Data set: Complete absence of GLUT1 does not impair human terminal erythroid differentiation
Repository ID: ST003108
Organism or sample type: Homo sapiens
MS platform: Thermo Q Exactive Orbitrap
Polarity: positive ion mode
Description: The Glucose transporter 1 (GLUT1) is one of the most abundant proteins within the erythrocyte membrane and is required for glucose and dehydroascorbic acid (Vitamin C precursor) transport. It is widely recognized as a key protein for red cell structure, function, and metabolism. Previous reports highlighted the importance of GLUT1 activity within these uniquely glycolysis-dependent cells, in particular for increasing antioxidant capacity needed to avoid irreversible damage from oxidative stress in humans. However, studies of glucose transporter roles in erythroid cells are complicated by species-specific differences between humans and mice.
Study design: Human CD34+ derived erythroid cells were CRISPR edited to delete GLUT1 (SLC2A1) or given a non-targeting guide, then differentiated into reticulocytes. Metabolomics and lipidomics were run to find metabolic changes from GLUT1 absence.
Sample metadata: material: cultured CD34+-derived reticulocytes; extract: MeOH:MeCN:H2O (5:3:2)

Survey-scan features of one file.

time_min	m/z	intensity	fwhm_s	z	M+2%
3.32	110.084	8.5e3	18	-	-
3.32	149.095	8.4e3	16	-	-
3.32	162.090	8.0e3	13	-	-
3.32	771.567	6.9e3	6	-	-
3.32	220.119	6.9e3	6	-	-
3.32	162.066	6.5e3	5	-	-
3.32	186.077	6.2e3	6	-	-
3.32	122.059	6.2e3	8	-	-
3.32	83.025	6.1e3	4	-	-
3.32	171.099	6.0e3	9	-	-
3.32	841.528	5.9e3	4	-	-
3.33	153.113	9.4e4	16	1	-
3.33	140.118	4.2e4	16	-	-
3.33	112.051	3.5e4	18	-	-
3.33	114.103	3.0e4	12	-	-
3.33	194.140	2.5e4	14	-	-
3.33	169.145	2.4e4	12	-	-
3.33	123.092	2.4e4	80	-	-
3.33	180.124	1.5e4	15	-	-
3.33	105.045	1.4e4	18	-	-
3.33	127.123	1.0e4	16	-	-
3.33	208.155	9.7e3	14	-	-
3.33	130.098	7.9e3	23	-	-
3.33	429.372	7.1e3	10	-	-
3.33	267.156	6.2e3	25	-	-
3.34	125.107	3.0e4	14	-	-
3.34	79.030	1.9e4	20	-	-
3.35	179.129	1.9e4	14	-	-
3.35	595.433	7.6e3	4	-	-
3.36	200.093	2.0e4	28	-	-
3.36	777.559	9.9e3	48	-	-
3.36	206.103	7.6e3	8	-	-
3.37	130.050	5.8e3	16	-	-
3.37	142.159	5.7e3	7	-	-
3.37	336.326	1.6e4	3	-	-
3.37	775.541	1.1e4	22	-	-
3.37	166.134	9.3e3	12	-	-
3.37	774.599	7.7e3	21	-	-
3.37	821.621	6.3e3	20	-	-
3.37	706.592	6.0e3	11	-	-
3.37	628.193	5.6e3	3	-	-
3.38	496.339	2.2e4	12	1	-
3.39	750.542	7.1e4	41	1	-
3.39	563.227	1.3e4	8	-	-
3.39	90.508	6.8e3	11	-	-
3.39	139.087	6.7e3	13	-	-
3.39	787.665	6.4e3	19	-	-
3.39	117.139	6.2e3	10	-	-
3.39	582.207	4.7e3	10	-	-
3.40	774.536	2.3e4	28	-	-
3.40	776.556	2.1e4	32	-	-
3.40	199.094	1.5e4	41	-	-
3.40	381.329	8.8e3	22	-	-
3.40	731.415	8.3e3	7	-	-
3.40	518.321	7.4e3	11	-	-
3.40	452.394	7.3e3	39	-	-
3.40	841.414	6.3e3	5	-	-
3.40	785.352	5.5e3	6	-	-
3.41	284.295	1.4e4	5	-	-
3.41	111.522	6.0e3	5	-	-
3.43	729.290	9.2e3	7	-	-
3.43	619.290	7.4e3	6	-	-
3.43	517.350	6.5e3	3	-	-
3.43	719.539	5.7e3	5	-	-
3.43	512.415	5.3e3	9	-	-
3.43	147.977	4.8e3	4	-	-
3.44	243.135	5.5e3	14	-	-
3.44	179.143	4.0e3	5	-	-
3.44	955.589	9.7e3	3	-	-
3.45	712.490	1.5e4	17	-	-
3.45	897.477	9.1e3	7	-	-
3.45	742.571	8.3e3	6	-	-
3.45	771.607	5.9e3	8	-	-
3.45	849.540	5.5e3	3	-	-
3.46	144.102	5.2e3	13	-	-
3.47	298.310	2.9e4	3	-	-
3.47	473.344	5.6e3	19	-	-
3.47	727.570	5.4e3	7	-	-
3.47	398.842	5.1e3	4	-	-
3.47	158.081	4.1e3	4	-	-
3.47	771.511	4.1e3	6	-	-
3.48	764.521	4.2e4	20	1	-
3.48	385.346	1.3e4	4	1	-
3.48	443.360	1.2e4	3	-	-
3.48	677.549	8.6e3	25	-	-
3.48	779.575	8.1e3	18	-	-
3.48	713.494	7.4e3	18	-	-
3.48	759.221	4.7e3	11	-	-
3.48	137.065	4.0e3	8	-	-
3.49	783.067	1.0e4	17	-	-
3.49	808.485	4.9e3	7	-	-
3.49	772.618	4.8e3	6	-	-
3.49	788.547	4.8e3	4	-	-
3.49	720.552	4.7e3	5	-	-
3.49	436.399	4.6e3	3	-	-
3.49	73.029	3.9e3	7	-	-
3.50	786.504	1.8e4	23	1	-
3.50	270.279	7.3e3	2	-	-
3.50	734.473	6.8e3	8	-	-
3.50	341.303	6.6e3	7	-	-
3.50	311.255	5.9e3	12	-	-
3.50	810.498	4.5e3	5	-	-
3.50	123.079	1.0e5	2	-	-
3.50	82.053	6.7e4	2	-	-
3.52	312.326	3.4e4	3	-	-
3.52	484.399	2.2e4	3	-	-
3.52	340.300	2.2e4	6	-	-
3.52	461.323	1.9e4	3	-	-
3.52	227.125	8.4e3	49	-	-
3.52	171.099	6.2e3	21	-	-
3.52	841.526	6.1e3	11	-	-
3.52	240.232	4.7e3	8	-	-
3.53	558.485	6.0e4	5	1	-
3.53	518.493	1.9e4	5	1	-
3.53	241.141	1.3e4	49	-	-
3.53	185.115	1.3e4	51	-	-
3.53	254.157	1.1e4	62	-	-
3.53	755.539	1.0e4	26	-	-
3.53	810.525	6.5e3	18	-	-
3.53	225.196	4.8e3	10	-	-
3.54	536.503	4.7e4	6	1	-
3.54	485.112	7.7e3	19	-	-
3.54	383.330	6.8e3	4	-	-
3.54	752.518	6.2e3	6	-	-
3.54	559.131	6.1e3	21	-	-
3.54	501.376	5.7e3	11	-	-
3.54	570.457	5.1e3	14	-	-
3.55	415.356	7.7e3	4	-	-
3.55	822.535	5.4e3	15	-	-
3.55	193.159	4.0e3	4	-	-
3.56	666.603	4.8e3	10	-	-
3.56	821.525	4.6e3	8	-	-
3.56	157.079	4.1e3	5	-	-
3.56	85.077	2.4e5	3	-	-
3.56	99.056	2.2e5	2	-	-
3.56	100.064	2.1e5	3	-	-
3.56	72.069	1.2e5	2	-	-
3.56	87.092	7.6e4	3	-	-
3.56	97.077	4.7e4	3	-	-
3.56	128.118	3.5e4	2	-	-
3.56	68.050	3.1e4	2	-	-
3.56	107.061	2.9e4	3	-	-
3.56	96.056	2.7e4	3	-	-
3.56	71.061	2.7e4	2	-	-
3.56	76.040	1.0e4	2	-	-
3.56	117.066	7.0e3	3	-	-
3.56	274.274	6.2e3	13	-	-
3.56	139.098	5.5e3	4	-	-
3.56	158.081	3.7e3	3	-	-
3.57	123.079	1.4e5	2	-	-
3.57	82.053	9.6e4	2	-	-
3.57	527.391	9.4e3	3	-	-
3.57	664.454	6.0e3	14	-	-
3.57	191.128	3.9e3	8	-	-
3.58	184.133	4.1e3	6	-	-
3.59	794.566	3.4e4	25	-	-
3.59	483.365	1.7e4	3	-	-
3.59	387.325	1.1e4	3	-	-
3.59	522.355	8.8e3	10	-	-
3.59	835.602	7.3e3	23	-	-
3.59	793.052	7.1e3	9	-	-
3.59	385.178	7.0e3	16	-	-
3.59	463.130	6.1e3	3	-	-
3.59	807.067	4.8e3	7	-	-
3.59	544.337	4.5e3	6	-	-
3.60	391.284	2.6e5	3	1	-
3.60	436.342	2.4e5	3	1	4
3.60	149.023	1.1e5	3	1	-
3.60	429.240	4.2e4	3	1	-
3.60	803.541	2.5e4	3	-	-
3.60	279.159	2.0e4	3	-	-
3.60	340.357	1.1e4	4	-	-
3.60	531.388	9.7e3	4	-	-
3.60	794.507	8.3e3	13	-	-
3.60	731.605	7.8e3	31	-	-
3.60	398.842	6.5e3	6	-	-
3.60	172.152	6.4e3	16	-	-
3.60	454.292	6.3e3	2	-	-
3.60	369.297	6.3e3	22	-	-
3.60	769.591	6.2e3	20	-	-
3.60	798.633	5.0e3	12	-	-
3.60	719.539	4.8e3	9	-	-
3.61	439.339	2.3e4	3	-	-
3.61	862.509	1.1e4	31	1	-
3.61	797.585	8.5e3	21	-	-
3.61	229.136	6.9e3	20	-	-
3.61	496.420	6.9e3	23	-	-
3.61	841.575	4.7e3	7	-	-
3.61	865.525	4.4e3	3	-	-
3.62	366.373	1.6e4	4	-	-
3.62	736.575	9.4e3	27	-	-
3.62	409.271	6.7e3	3	-	-
3.62	797.622	6.0e3	17	-	-
3.62	833.648	5.5e3	7	-	-
3.62	790.568	4.8e3	6	-	-
3.62	140.107	4.3e3	5	-	-
3.63	393.297	1.5e5	3	1	-
3.63	416.373	3.8e4	3	1	-
3.63	371.315	3.3e4	4	1	-
3.63	463.331	2.9e4	5	1	-
3.63	702.539	7.2e3	21	-	-
3.63	261.131	5.5e3	12	-	-
3.63	518.375	2.1e4	3	1	-
3.63	495.299	1.7e4	3	-	-
3.63	473.318	1.6e4	3	-	-
3.63	354.318	1.5e4	27	-	-
3.63	312.326	1.4e4	2	-	-
3.63	381.351	1.3e4	5	-	-
3.63	816.548	1.2e4	14	1	-
3.63	157.083	9.9e3	61	-	-
3.63	771.568	6.7e3	20	-	-
3.63	755.575	5.0e3	7	-	-
3.63	341.266	4.7e3	14	-	-
3.63	720.551	4.6e3	4	-	-
3.63	779.538	4.4e3	4	-	-
3.63	796.074	4.2e3	4	-	-
3.64	738.505	2.5e4	12	-	-
3.64	840.522	1.6e4	17	-	-
3.64	795.570	1.6e4	21	-	-
3.64	838.507	1.4e4	18	1	-
3.64	814.536	1.2e4	12	-	-
3.64	215.089	1.0e4	60	-	-
3.64	794.059	1.0e4	19	-	-
3.64	137.025	6.3e3	22	-	-
3.64	355.070	5.8e3	6	-	-
3.64	706.537	5.1e3	6	-	-
3.64	686.436	4.4e3	7	-	-
3.64	824.577	4.3e3	4	-	-
3.65	217.104	2.2e4	97	-	-
3.65	802.567	1.6e4	18	-	-
3.65	213.146	9.4e3	62	-	-
3.65	385.292	6.6e3	23	-	-
3.65	842.524	5.9e3	11	-	-
3.65	731.541	5.9e3	17	-	-
3.65	828.549	5.6e3	7	-	-
3.65	836.611	5.6e3	19	-	-
3.65	774.566	5.6e3	7	-	-
3.65	907.771	5.0e3	7	-	-
3.66	878.281	1.1e4	5	1	71
3.66	517.386	8.2e3	3	-	-
3.67	281.165	6.2e3	20	-	-
3.67	271.094	5.1e3	5	-	-
3.67	131.534	5.0e3	7	-	-
3.68	855.205	1.2e4	5	1	46
3.68	727.570	4.0e3	5	-	-
3.69	385.346	1.7e5	4	1	4
3.69	581.465	8.6e4	3	1	-
3.69	559.483	5.7e4	3	1	-
3.69	604.541	3.7e4	3	1	-
3.69	233.115	2.4e4	56	-	-
3.69	850.250	2.1e4	5	1	53
3.69	426.372	1.4e4	4	-	-
3.69	138.906	1.4e4	12	-	-
3.69	526.431	7.8e3	32	-	-
3.69	717.636	6.7e3	16	-	-
3.69	213.109	1.2e5	80	1	-
3.69	812.513	1.5e4	32	-	-
3.69	803.572	8.1e3	21	-	-
3.69	185.061	7.5e3	22	-	-
3.69	758.221	6.5e3	21	-	-
3.70	140.903	9.4e3	8	-	-
3.70	255.058	8.5e3	12	-	-
3.70	193.131	7.1e3	19	-	-
3.70	628.194	6.8e3	19	-	-
3.70	776.518	6.2e3	20	-	-
3.70	132.077	5.8e3	10	-	-
3.71	154.097	9.5e3	5	-	-
3.71	301.141	7.4e3	24	-	-
3.72	467.101	2.8e5	4	1	21
3.72	118.123	1.3e5	4	-	-
3.72	184.058	1.1e5	33	-	-
3.72	330.203	1.1e5	3	1	-
3.72	121.966	1.1e5	24	-	-
3.72	462.146	1.0e5	4	1	20
3.72	82.946	9.5e4	13	-	-
3.72	289.177	7.4e4	3	1	-
3.72	445.119	5.3e4	4	1	24
3.72	116.144	5.1e4	5	-	-
3.72	107.967	4.5e4	4	-	-
3.72	248.163	4.2e4	3	-	-
3.72	190.902	3.9e4	8	-	-
3.72	115.123	3.8e4	36	-	-
3.72	352.897	3.3e4	3	-	-
3.72	258.146	3.1e4	34	-	-
3.72	133.960	2.9e4	12	-	-
3.72	206.894	2.9e4	4	-	-
3.72	204.098	2.8e4	23	-	-
3.72	148.935	2.5e4	4	-	-
3.72	420.884	2.5e4	3	-	-
3.72	180.102	2.4e4	52	-	-
3.72	141.066	2.2e4	7	-	-
3.72	483.075	2.1e4	3	1	-
3.72	225.135	1.9e4	4	-	-
3.72	242.847	1.9e4	3	-	-
3.72	182.190	1.8e4	24	-	-
3.72	243.941	1.7e4	2	-	-
3.72	155.154	1.6e4	4	-	-
3.72	318.167	1.6e4	19	-	-
3.72	125.084	1.5e4	5	-	-
3.72	315.167	1.2e4	21	-	-
3.72	874.551	1.1e4	5	-	-
3.72	276.119	1.0e4	87	-	-
3.72	760.491	8.7e3	10	-	-
3.72	488.872	8.5e3	2	-	-
3.72	200.093	8.1e3	4	-	-
3.72	813.517	8.0e3	19	-	-
3.72	269.148	7.8e3	3	-	-
3.72	233.149	7.8e3	3	-	-
3.72	244.844	7.4e3	2	-	-
3.72	610.183	6.4e3	22	-	-
3.72	276.157	6.4e3	5	-	-
3.72	323.159	5.6e3	8	-	-
3.73	165.113	2.8e5	3	1	-
3.73	216.923	2.4e5	3	-	-
3.73	69.046	2.1e5	95	-	-
3.73	128.143	1.7e5	2	-	-
3.73	934.639	1.3e5	3	1	19
3.73	353.219	1.2e5	3	-	-
3.73	184.889	1.0e5	3	-	-
3.73	171.185	9.8e4	3	1	-
3.73	103.956	9.6e4	11	-	-
3.73	130.159	9.3e4	4	1	-
3.73	218.920	7.8e4	3	-	-
3.73	87.092	7.0e4	4	-	-
3.73	88.113	6.8e4	9	-	-
3.73	162.907	6.6e4	5	-	-
3.73	131.962	6.2e4	28	-	-
3.73	242.925	5.7e4	2	-	-
3.73	150.128	4.6e4	61	-	-
3.73	116.107	4.6e4	3	-	-
3.73	362.926	4.3e4	3	-	-
3.73	105.954	4.3e4	13	-	-
3.73	194.117	4.2e4	3	-	-
3.73	252.876	3.9e4	3	-	-
3.73	122.097	3.7e4	54	-	-
3.73	128.118	3.7e4	4	-	-
3.73	962.670	3.6e4	3	1	-
3.73	88.076	3.5e4	5	-	-
3.73	430.913	3.4e4	3	-	-
3.73	178.122	3.2e4	3	-	-
3.73	213.142	3.2e4	97	-	-
3.73	232.896	2.8e4	2	-	-
3.73	294.938	2.6e4	3	-	-
3.73	96.922	2.6e4	4	-	-
3.73	139.123	2.5e4	3	-	-
3.73	138.103	2.2e4	5	-	-
3.73	167.154	2.1e4	3	-	-
3.73	320.863	1.9e4	2	-	-
3.73	143.154	1.9e4	3	-	-
3.73	112.112	1.8e4	78	-	-
3.73	135.003	1.8e4	7	-	-
3.73	872.537	1.8e4	4	1	-
3.73	208.891	1.8e4	4	-	-
3.73	136.112	1.8e4	41	-	-
3.73	146.154	1.7e4	3	-	-
3.73	141.138	1.7e4	3	-	-
3.73	141.102	1.6e4	10	-	-
3.73	172.094	1.5e4	3	-	-
3.73	132.003	1.2e4	3	-	-
3.73	358.198	1.2e4	3	-	-
3.73	185.889	1.1e4	3	-	-
3.73	182.118	1.1e4	3	-	-
3.73	108.081	9.0e3	4	-	-
3.73	116.082	7.9e3	5	-	-
3.73	150.112	7.5e3	4	-	-
3.74	85.077	2.4e5	4	-	-
3.74	140.082	2.2e5	3	1	-
3.74	955.568	1.9e5	2	1	20
3.74	72.069	1.8e5	3	-	-
3.74	179.093	1.6e5	6	1	-
3.74	312.193	1.5e5	2	-	-
3.74	189.113	1.4e5	2	-	-
3.74	163.098	1.1e5	4	-	-
3.74	122.071	9.4e4	3	-	-
3.74	111.092	8.7e4	4	-	-
3.74	206.140	8.4e4	3	-	-
3.74	123.079	8.3e4	2	-	-
3.74	98.072	7.0e4	3	-	-
3.74	126.103	7.0e4	5	-	-
3.74	166.097	6.9e4	3	-	-
3.74	288.193	6.5e4	2	-	-
3.74	148.087	6.4e4	3	-	-
3.74	110.072	6.3e4	4	-	-
3.74	97.077	5.8e4	4	-	-
3.74	136.087	5.8e4	4	-	-
3.74	271.166	5.6e4	2	-	-
3.74	82.053	5.4e4	3	-	-
3.74	125.071	5.0e4	5	-	-
3.74	207.124	4.7e4	11	-	-
3.74	95.061	4.7e4	5	-	-
3.74	96.056	4.5e4	5	-	-
3.74	138.066	4.2e4	4	-	-
3.74	120.056	3.5e4	4	-	-
3.74	137.082	3.5e4	4	-	-
3.74	161.082	3.4e4	3	-	-
3.74	850.552	3.2e4	5	1	-
3.74	848.537	3.1e4	5	-	-
3.74	153.113	3.1e4	5	-	-
3.74	201.232	3.1e4	2	-	-
3.74	70.066	2.9e4	4	-	-
